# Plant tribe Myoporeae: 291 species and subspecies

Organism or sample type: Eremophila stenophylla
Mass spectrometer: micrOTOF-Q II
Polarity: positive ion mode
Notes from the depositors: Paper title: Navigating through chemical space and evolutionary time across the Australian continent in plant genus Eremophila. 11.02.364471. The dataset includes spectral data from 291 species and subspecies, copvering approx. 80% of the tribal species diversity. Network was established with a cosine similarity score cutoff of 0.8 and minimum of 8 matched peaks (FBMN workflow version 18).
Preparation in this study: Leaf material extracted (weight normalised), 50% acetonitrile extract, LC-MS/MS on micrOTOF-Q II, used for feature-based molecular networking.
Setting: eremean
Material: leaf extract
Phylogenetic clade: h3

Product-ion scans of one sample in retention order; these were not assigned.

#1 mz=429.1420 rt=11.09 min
	181.086   100
	179.034   23
	231.066   22
	165.055   16
	203.070   14
	173.061   12
	399.143   10
	182.089   10
	233.080   5
	400.145   3

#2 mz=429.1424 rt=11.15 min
	165.055   100
	181.087   86
	195.065   52
	179.034   25
	231.066   20
	203.072   18
	173.060   12
	166.058   12
	399.143   12
	182.093   8
	233.081   7
	196.070   4
	368.122   4
	393.131   4
	400.148   4
	219.102   4
	232.067   4

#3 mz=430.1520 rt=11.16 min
	165.055   100
	181.086   86
	195.065   50
	231.065   16
	179.034   16
	166.060   14
	182.087   12
	203.071   11
	399.142   10
	173.059   9
	196.068   4
	233.081   4
	393.133   4
	204.077   3
	368.133   3

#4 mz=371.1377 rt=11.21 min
	165.054   100
	205.086   50
	177.090   45
	287.161   13
	139.076   10
	178.101   9
	287.124   9
	166.060   9
	173.058   8
	109.022   7
	325.136   7
	174.067   7
	110.068   6
	191.125   6
	311.126   6
	233.078   6
	152.079   6
	151.078   5

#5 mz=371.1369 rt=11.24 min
	165.055   100
	177.091   48
	205.085   38
	287.140   20
	166.057   10
	190.065   9
	206.091   9
	151.075   9
	178.083   8
	137.060   8
	310.114   8
	241.078   7
	233.078   6
	179.065   6
	109.064   6
	189.112   6
	191.071   6
	353.210   6

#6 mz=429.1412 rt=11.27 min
	181.086   100
	165.055   38
	179.034   24
	231.065   21
	203.068   17
	173.060   17
	195.065   16
	182.089   15
	233.081   8
	399.143   7
	166.059   4
	232.069   4
	145.066   4
	400.139   3

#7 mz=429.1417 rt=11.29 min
	181.086   100
	165.054   33
	179.032   24
	231.068   23
	195.067   15
	203.069   14
	399.144   11
	173.061   11
	182.092   10
	233.081   4
	166.059   4
	400.145   3
	219.102   3

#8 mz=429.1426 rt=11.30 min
	181.085   100
	165.055   37
	231.067   23
	179.034   21
	195.065   19
	173.059   14
	182.088   14
	399.139   12
	203.073   12
	233.080   7
	166.060   5
	368.124   4
	145.067   4
	232.070   3

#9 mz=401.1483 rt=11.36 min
	151.077   100
	189.090   58
	233.084   33
	215.071   25
	174.066   23
	201.088   23
	165.054   19
	152.076   16
	177.087   16
	175.066   13
	245.079   10
	158.074   9
	139.079   8
	202.093   8
	268.112   8
	219.122   6
	151.134   6
	324.136   6

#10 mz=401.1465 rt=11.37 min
	151.076   100
	189.092   61
	165.056   23
	174.070   23
	233.082   22
	215.071   20
	201.092   19
	152.079   12
	177.090   10
	190.094   10
	299.125   8
	158.071   7
	81.032   7
	175.076   6
	166.060   6
	234.084   5
	146.096   5
	322.125   4

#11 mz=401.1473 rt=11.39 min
	151.076   100
	189.090   51
	174.067   25
	165.055   25
	201.091   20
	233.081   19
	215.065   15
	152.083   10
	299.124   7
	190.101   6
	268.114   6
	177.095   6
	81.033   6
	158.072   6
	136.054   5
	217.089   5
	325.142   5
	191.106   4

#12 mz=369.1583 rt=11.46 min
	298.120   100
	151.075   59
	283.097   41
	299.128   31
	320.142   29
	284.103   23
	311.129   22
	305.115   14
	351.164   13
	289.117   11
	189.093   11
	268.111   10
	231.103   9
	165.091   9
	201.108   9
	202.094   8
	336.137   8
	321.132   8

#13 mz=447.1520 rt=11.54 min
	235.097   100
	189.092   45
	175.076   30
	236.100   16
	176.081   11
	204.075   9
	195.069   7
	179.034   6
	165.055   5
	181.086   5
	415.194   5
	159.046   5
	190.098   5
	237.106   5
	193.086   4
	247.096   4
	205.079   4
	202.102   4

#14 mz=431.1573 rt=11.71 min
	151.076   100
	189.091   37
	263.090   32
	165.055   30
	181.086   24
	195.064   22
	219.101   15
	233.081   14
	201.091   13
	231.099   12
	166.059   11
	152.082   9
	174.070   9
	196.067   8
	215.072   8
	263.135   8
	264.099   8
	169.088   7

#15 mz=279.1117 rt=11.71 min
	188.083   100
	204.078   84
	219.102   68
	231.106   57
	189.087   20
	173.056   18
	145.062   16
	220.104   16
	232.106   11
	205.084   11
	187.074   9
	201.055   8
	189.058   7
	190.096   7
	128.070   6
	192.073   6
	221.103   6
	172.054   6

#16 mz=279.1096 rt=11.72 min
	204.078   100
	188.084   88
	219.103   81
	231.103   54
	189.085   25
	205.081   18
	189.057   16
	145.067   15
	218.093   13
	232.108   11
	159.082   8
	201.057   7
	249.109   6
	202.100   6
	220.108   6
	198.070   5
	173.057   4
	187.078   4

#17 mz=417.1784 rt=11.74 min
	151.075   100
	328.132   56
	219.102   53
	189.092   48
	181.086   42
	350.148   20
	231.101   20
	329.134   18
	204.078   18
	201.090   16
	203.106   14
	261.113   11
	233.118   11
	81.034   10
	381.167   10
	313.106   10
	202.096   10
	341.151   9

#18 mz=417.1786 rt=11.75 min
	151.075   100
	181.086   60
	219.102   55
	189.091   51
	328.132   47
	231.103   35
	201.091   19
	350.153   17
	329.136   17
	204.078   17
	261.110   16
	203.105   16
	381.170   15
	174.066   14
	313.112   14
	152.077   12
	205.087   11
	220.109   11

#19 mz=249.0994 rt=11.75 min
	189.090   100
	174.068   68
	188.084   66
	201.093   58
	204.077   33
	189.057   28
	158.072   18
	145.064   18
	203.069   17
	175.074   16
	157.064   15
	231.106   14
	159.084   14
	218.091   14
	173.062   12
	219.098   11
	190.096   9
	129.069   9

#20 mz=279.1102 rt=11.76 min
	204.078   100
	219.102   99
	188.083   98
	231.101   73
	189.089   21
	189.055   17
	145.066   16
	220.104   15
	205.082   10
	232.109   9
	218.097   8
	159.081   7
	198.067   6
	202.099   6
	187.078   6
	190.092   4
	173.061   4
	216.078   4

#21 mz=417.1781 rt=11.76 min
	151.076   100
	328.130   64
	219.101   61
	181.086   53
	189.091   49
	231.102   31
	350.151   22
	329.136   19
	261.112   17
	204.078   15
	201.090   14
	381.168   14
	313.106   12
	202.099   12
	233.118   11
	351.150   11
	341.135   11
	152.080   11

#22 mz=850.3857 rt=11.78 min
	279.124   100
	417.191   69
	399.180   68
	249.112   51
	219.101   29
	280.125   20
	400.183   16
	418.196   16
	250.113   8
	328.126   8
	189.092   7
	220.102   5
	231.105   5
	381.170   5
	151.075   4
	181.085   3

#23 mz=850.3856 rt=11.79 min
	279.124   100
	399.179   53
	249.112   50
	417.193   43
	219.102   25
	280.128   20
	400.182   15
	418.195   13
	189.087   8
	250.114   7
	328.133   6
	381.173   3
	151.073   3
	181.088   3
	220.109   3

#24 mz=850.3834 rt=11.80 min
	279.122   100
	399.178   54
	417.190   50
	249.111   49
	280.128   22
	219.102   19
	400.183   17
	418.195   13
	250.117   7
	400.254   6
	328.127   6
	189.093   5
	151.074   5
	434.218   5
	381.166   5
	220.107   4

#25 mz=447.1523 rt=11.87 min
	263.093   100
	293.103   84
	205.084   44
	167.071   33
	195.062   31
	235.099   27
	165.055   27
	264.091   26
	197.082   15
	294.115   14
	177.088   12
	236.093   10
	181.083   9
	207.104   8
	151.078   8
	217.085   8
	249.080   8
	176.089   8

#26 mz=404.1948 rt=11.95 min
	151.076   100
	189.092   88
	201.090   37
	177.088   26
	203.106   22
	175.075   17
	174.067   16
	298.119   15
	190.095   15
	152.078   14
	219.103   14
	339.163   11
	231.101   10
	299.129   9
	191.104   8
	311.132   7
	167.072   7
	351.168   6

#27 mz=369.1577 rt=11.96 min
	298.122   100
	151.076   67
	283.095   54
	299.127   35
	320.138   33
	268.112   24
	311.129   24
	284.107   18
	351.163   16
	201.092   16
	305.121   16
	136.051   15
	321.137   14
	189.091   14
	336.138   13
	188.079   11
	179.072   10
	203.104   10

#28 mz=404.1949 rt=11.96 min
	189.092   100
	151.076   94
	201.091   30
	203.106   24
	177.090   22
	174.067   19
	190.093   14
	152.080   13
	219.101   11
	175.073   11
	298.118   10
	167.067   9
	351.163   8
	298.163   8
	339.167   8
	231.102   7
	369.163   7
	191.104   7

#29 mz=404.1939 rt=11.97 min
	151.076   100
	189.091   100
	203.107   26
	201.094   25
	177.092   14
	152.078   13
	190.097   12
	219.101   12
	339.164   11
	174.066   11
	299.126   11
	175.078   10
	231.102   9
	167.074   8
	320.140   7
	298.120   7
	351.161   6
	221.114   5

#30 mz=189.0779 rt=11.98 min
	159.043   100
	131.049   75
	174.066   70
	158.075   45
	115.053   29
	145.064   28
	128.060   22
	143.051   21
	144.054   21
	175.069   16
	173.061   15
	103.055   14
	146.076   14
	129.072   14
	160.054   11
	155.071   7
	105.076   7
	157.064   6

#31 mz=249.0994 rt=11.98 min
	189.090   100
	174.068   76
	201.092   53
	158.073   22
	159.044   18
	175.071   14
	190.096   12
	157.066   8
	188.086   5
	202.099   5
	131.047   5
	129.070   4
	115.054   4
	81.031   3
	151.081   3

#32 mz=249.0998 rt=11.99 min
	174.067   100
	189.092   87
	201.091   50
	158.072   20
	190.095   14
	202.097   12
	159.044   11
	175.073   8
	157.063   8
	188.084   7
	151.074   5
	81.034   4
	128.063   4
	186.068   3
	172.090   3

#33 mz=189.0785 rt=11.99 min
	159.045   100
	174.069   73
	158.072   49
	131.049   46
	115.055   33
	143.047   26
	103.055   24
	144.058   17
	145.065   16
	128.062   15
	146.072   14
	129.070   11
	132.051   9
	116.059   8
	127.053   8
	142.045   7
	160.050   6
	173.063   6

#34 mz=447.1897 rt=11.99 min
	219.102   100
	181.086   94
	231.101   35
	358.141   34
	204.079   25
	81.034   20
	249.110   18
	220.104   14
	233.116   14
	359.143   13
	380.160   12
	411.181   12
	261.112   10
	205.085   9
	202.098   8
	182.090   8
	207.103   8
	166.061   7

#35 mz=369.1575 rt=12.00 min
	298.119   100
	151.075   63
	283.096   38
	299.125   31
	320.141   26
	311.127   22
	268.109   19
	284.105   18
	201.092   17
	189.091   12
	305.113   12
	324.134   12
	336.138   10
	351.159   10
	321.137   10
	289.123   10
	203.106   9
	179.070   9

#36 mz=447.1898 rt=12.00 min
	219.102   100
	181.086   85
	231.101   37
	358.141   30
	204.079   26
	220.108   17
	249.112   17
	380.160   16
	233.117   15
	81.034   15
	359.148   14
	411.182   11
	182.091   10
	261.115   9
	205.085   9
	207.103   8
	202.099   7
	195.064   6

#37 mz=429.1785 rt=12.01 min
	181.087   100
	298.119   70
	231.104   43
	358.143   37
	411.181   34
	380.160   33
	328.131   31
	219.101   29
	359.149   27
	365.142   22
	351.154   22
	151.075   20
	261.112   20
	371.152   18
	368.162   16
	381.150   15
	233.119   14
	221.082   13

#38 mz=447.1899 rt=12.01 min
	219.103   100
	181.086   86
	358.141   45
	231.102   38
	204.078   25
	81.033   18
	249.112   17
	359.148   16
	220.106   15
	380.159   14
	411.181   14
	233.116   13
	261.112   13
	182.091   11
	207.102   9
	205.084   9
	371.150   8
	399.179   7

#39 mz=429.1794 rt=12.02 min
	181.087   100
	298.121   58
	380.160   49
	358.139   46
	231.102   44
	219.102   44
	328.127   42
	411.176   38
	359.150   33
	365.133   32
	166.062   28
	368.158   22
	233.116   18
	351.151   17
	369.161   15
	261.114   15
	209.085   15
	381.154   15

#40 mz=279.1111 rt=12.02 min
	204.080   100
	188.084   88
	219.104   64
	231.103   39
	189.091   24
	189.058   19
	220.119   15
	232.119   9
	205.086   9
	202.099   9
	159.081   7
	81.035   6
	173.059   6
	187.075   6
	249.112   6
	175.079   6
	181.082   5
	171.087   5

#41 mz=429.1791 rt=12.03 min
	181.086   100
	231.101   45
	358.139   43
	219.102   39
	380.164   34
	298.121   31
	365.138   30
	359.148   29
	328.131   26
	411.183   24
	368.163   23
	221.077   19
	369.161   16
	182.090   14
	233.119   14
	384.156   13
	396.157   13
	343.116   13

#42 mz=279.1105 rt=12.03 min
	204.079   100
	188.082   58
	219.101   50
	231.102   30
	205.081   17
	189.084   14
	202.094   13
	189.051   12
	232.106   11
	187.072   10
	201.050   9
	218.091   8
	220.103   7
	203.086   6
	145.067   6
	159.080   6
	190.116   5
	181.083   5

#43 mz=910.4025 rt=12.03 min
	279.123   100
	447.202   80
	429.191   56
	280.125   19
	448.207   19
	219.100   15
	249.112   14
	430.193   13
	449.212   4
	411.182   4
	261.113   3

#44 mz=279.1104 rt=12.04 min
	204.079   100
	188.084   91
	219.101   66
	231.103   33
	205.080   30
	189.088   26
	145.066   13
	220.110   12
	218.093   8
	159.082   8
	232.111   8
	202.102   8
	201.052   7
	181.080   7
	175.078   7
	174.064   7
	203.074   6
	216.074   6

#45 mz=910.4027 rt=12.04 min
	279.123   100
	447.201   94
	429.191   69
	448.207   19
	249.111   18
	219.103   18
	430.194   18
	280.126   17
	358.139   6
	411.185   4
	261.109   4
	449.210   4
	181.083   3
	250.114   3

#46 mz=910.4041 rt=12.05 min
	279.124   100
	447.202   90
	429.191   64
	448.205   23
	280.126   18
	249.112   16
	430.192   16
	219.102   15
	181.086   5
	358.141   4
	411.182   4
	449.209   4
	261.115   4

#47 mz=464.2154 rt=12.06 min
	219.102   100
	181.085   69
	249.109   30
	231.100   21
	233.116   19
	220.104   19
	81.032   17
	204.078   17
	279.125   14
	207.103   11
	261.113   10
	232.106   9
	411.184   9
	358.142   9
	359.144   8
	380.159   8
	429.188   8
	412.182   8

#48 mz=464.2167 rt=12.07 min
	219.101   100
	181.086   74
	231.103   25
	249.111   23
	220.099   17
	81.034   16
	204.077   16
	233.119   14
	411.178   12
	261.105   11
	207.101   10
	380.161   10
	279.117   9
	359.141   9
	182.089   9
	399.178   8
	218.094   7
	358.140   7

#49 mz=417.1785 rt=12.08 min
	151.076   100
	328.128   85
	181.086   77
	189.091   77
	219.103   67
	231.102   46
	329.137   32
	204.077   27
	350.152   26
	261.111   23
	203.107   22
	201.092   22
	381.170   17
	174.068   16
	341.140   15
	313.107   14
	202.100   13
	152.082   13

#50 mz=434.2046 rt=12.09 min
	219.102   100
	151.075   81
	181.086   61
	189.091   54
	204.078   22
	249.113   21
	231.102   20
	201.092   20
	369.168   17
	233.116   17
	203.107   14
	177.089   13
	328.133   13
	220.105   12
	381.169   11
	279.125   11
	207.101   11
	205.081   10

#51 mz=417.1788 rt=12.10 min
	151.076   100
	328.131   99
	181.086   80
	219.103   80
	189.091   80
	231.101   49
	350.152   32
	329.136   31
	261.114   26
	204.078   23
	381.171   22
	313.110   22
	201.091   21
	341.138   19
	203.106   19
	202.096   19
	174.066   17
	369.170   16

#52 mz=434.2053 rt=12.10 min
	219.102   100
	151.075   86
	181.087   59
	189.091   56
	231.102   28
	203.106   22
	249.112   22
	204.078   19
	220.105   18
	201.092   18
	328.131   16
	381.171   15
	369.170   13
	350.150   13
	205.083   12
	261.110   12
	399.183   12
	233.118   11

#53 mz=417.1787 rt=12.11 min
	151.075   100
	328.131   97
	219.101   80
	181.086   70
	189.091   58
	231.100   44
	350.152   30
	329.135   28
	261.111   27
	204.079   24
	201.091   21
	313.108   18
	381.169   18
	203.106   17
	341.137   16
	174.068   14
	338.152   13
	233.119   12

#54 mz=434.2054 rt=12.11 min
	219.103   100
	151.076   83
	189.091   66
	181.086   63
	249.111   27
	231.104   24
	203.107   21
	204.079   19
	233.116   16
	328.128   15
	220.105   15
	201.093   15
	369.171   12
	381.169   11
	399.179   11
	207.103   11
	205.086   10
	261.110   10

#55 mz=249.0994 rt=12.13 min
	189.091   100
	174.067   100
	188.083   98
	204.080   39
	201.090   37
	189.056   36
	231.100   20
	145.065   19
	158.072   18
	173.060   16
	190.093   15
	175.072   13
	203.072   13
	187.075   12
	219.101   11
	159.044   10
	218.091   9
	216.077   8

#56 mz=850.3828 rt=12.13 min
	279.123   100
	399.180   46
	249.112   37
	417.190   34
	280.126   16
	219.102   11
	400.187   10
	418.195   9
	434.218   9
	250.115   5
	435.217   3

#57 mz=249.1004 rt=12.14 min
	189.091   100
	174.067   96
	188.083   65
	204.078   48
	201.092   44
	189.057   24
	145.066   23
	158.072   23
	231.099   20
	173.059   16
	159.044   15
	187.075   13
	175.072   11
	159.075   11
	218.094   10
	190.096   9
	203.069   9
	201.056   8

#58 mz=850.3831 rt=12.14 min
	279.123   100
	399.180   47
	249.112   41
	417.191   34
	280.126   15
	219.101   12
	434.216   12
	400.183   11
	418.195   10
	250.115   6
	189.090   4
	435.224   3

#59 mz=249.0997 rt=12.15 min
	189.090   100
	188.083   84
	174.068   74
	201.088   50
	204.080   44
	189.058   33
	173.059   22
	145.065   21
	231.102   20
	158.072   15
	175.073   15
	190.095   14
	159.047   14
	159.076   12
	219.102   11
	187.076   10
	198.070   8
	218.096   8

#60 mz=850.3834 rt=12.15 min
	279.122   100
	399.180   45
	417.191   37
	249.112   37
	280.125   17
	400.184   11
	219.101   10
	434.217   10
	418.193   9
	250.115   6
	435.221   3
